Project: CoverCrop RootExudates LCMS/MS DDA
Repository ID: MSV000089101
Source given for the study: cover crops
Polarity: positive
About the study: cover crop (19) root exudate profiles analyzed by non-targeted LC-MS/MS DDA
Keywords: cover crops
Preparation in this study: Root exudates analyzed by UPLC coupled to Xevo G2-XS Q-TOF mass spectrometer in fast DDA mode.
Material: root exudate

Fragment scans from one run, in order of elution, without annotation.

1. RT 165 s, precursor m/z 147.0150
132.082 (0.144),
131.062 (0.136),
130.034 (0.087),
130.028 (0.178),
129.053 (0.086),
129.035 (0.137),
119.051 (0.085),
102.035 (1.000),
101.040 (0.397),
92.051 (0.122),
91.058 (0.296),
91.052 (0.380),
75.023 (0.096),
65.041 (0.269)

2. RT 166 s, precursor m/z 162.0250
146.096 (0.035),
145.048 (0.131),
144.045 (1.000),
121.049 (0.047),
120.050 (0.049),
120.036 (0.038),
118.066 (0.045),
117.057 (0.046),
117.050 (0.057),
116.051 (0.887),
94.070 (0.049),
92.048 (0.066),
89.039 (0.332),
77.045 (0.042)

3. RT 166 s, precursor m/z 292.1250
246.962 (0.419),
210.091 (0.093),
210.076 (0.285),
193.071 (0.091),
192.075 (0.181),
192.064 (0.278),
164.075 (0.075),
160.993 (0.084),
147.046 (0.210),
146.061 (1.000),
121.059 (0.065),
120.085 (0.066),
120.057 (0.865),
91.056 (0.153)

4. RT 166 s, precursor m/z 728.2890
728.300 (1.000),
711.293 (0.247),
710.325 (0.102),
710.282 (0.442),
564.038 (0.041),
426.120 (0.045),
423.058 (0.045),
390.214 (0.066),
346.178 (0.033),
233.164 (0.031),
232.153 (0.056),
228.161 (0.095),
214.151 (0.218),
214.137 (0.048)

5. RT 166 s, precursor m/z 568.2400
568.243 (0.236),
551.252 (0.287),
550.252 (1.000),
533.293 (0.079),
447.190 (0.062),
376.199 (0.154),
292.162 (0.052),
232.160 (0.100),
214.146 (0.826),
211.009 (0.054),
196.142 (0.177),
116.072 (0.064),
115.060 (0.073),
115.041 (0.054)

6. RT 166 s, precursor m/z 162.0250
145.058 (0.044),
145.049 (0.048),
144.053 (0.184),
144.044 (0.949),
135.095 (0.042),
132.086 (0.066),
128.056 (0.052),
120.042 (0.053),
117.048 (0.059),
116.050 (1.000),
105.072 (0.052),
105.033 (0.067),
92.051 (0.075),
89.039 (0.410)

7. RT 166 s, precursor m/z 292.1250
246.962 (0.457),
211.085 (0.058),
210.078 (0.238),
193.069 (0.127),
192.067 (0.516),
174.056 (0.048),
164.071 (0.146),
149.041 (0.061),
147.069 (0.170),
147.042 (0.061),
146.061 (0.973),
120.057 (1.000),
119.049 (0.078),
91.054 (0.075)

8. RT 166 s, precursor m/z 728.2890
728.296 (1.000),
711.299 (0.098),
711.273 (0.086),
710.326 (0.088),
710.287 (0.631),
470.104 (0.062),
390.215 (0.097),
232.167 (0.052),
232.157 (0.137),
228.174 (0.151),
214.153 (0.058),
214.140 (0.238),
210.159 (0.078),
132.065 (0.056)

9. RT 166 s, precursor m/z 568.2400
551.258 (0.266),
550.263 (0.773),
550.242 (1.000),
498.222 (0.106),
471.221 (0.100),
406.110 (0.143),
376.197 (0.096),
296.085 (0.095),
277.170 (0.172),
263.042 (0.152),
244.133 (0.120),
232.153 (0.166),
214.147 (0.677),
196.135 (0.233)

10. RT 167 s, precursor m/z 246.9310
187.001 (0.065),
149.024 (0.062),
136.062 (0.087),
132.076 (0.078),
127.075 (0.161),
123.020 (0.117),
121.069 (0.068),
120.058 (1.000),
119.049 (0.459),
115.010 (0.087),
105.031 (0.055),
98.071 (0.069),
92.060 (0.120),
91.055 (0.418)

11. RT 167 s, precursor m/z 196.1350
151.086 (0.269),
150.096 (0.123),
138.126 (0.370),
137.052 (0.138),
123.100 (0.294),
123.094 (0.172),
122.085 (1.000),
121.066 (0.135),
116.051 (0.180),
114.058 (0.130),
93.987 (0.159),
83.089 (0.195),
77.045 (0.193),
72.938 (0.174)

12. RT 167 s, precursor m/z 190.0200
162.060 (0.091),
145.045 (0.193),
144.055 (0.233),
144.044 (1.000),
135.098 (0.170),
133.056 (0.077),
120.094 (0.093),
117.058 (0.111),
116.058 (0.073),
116.049 (0.260),
108.044 (0.081),
104.054 (0.193),
104.047 (0.079),
89.039 (0.157)
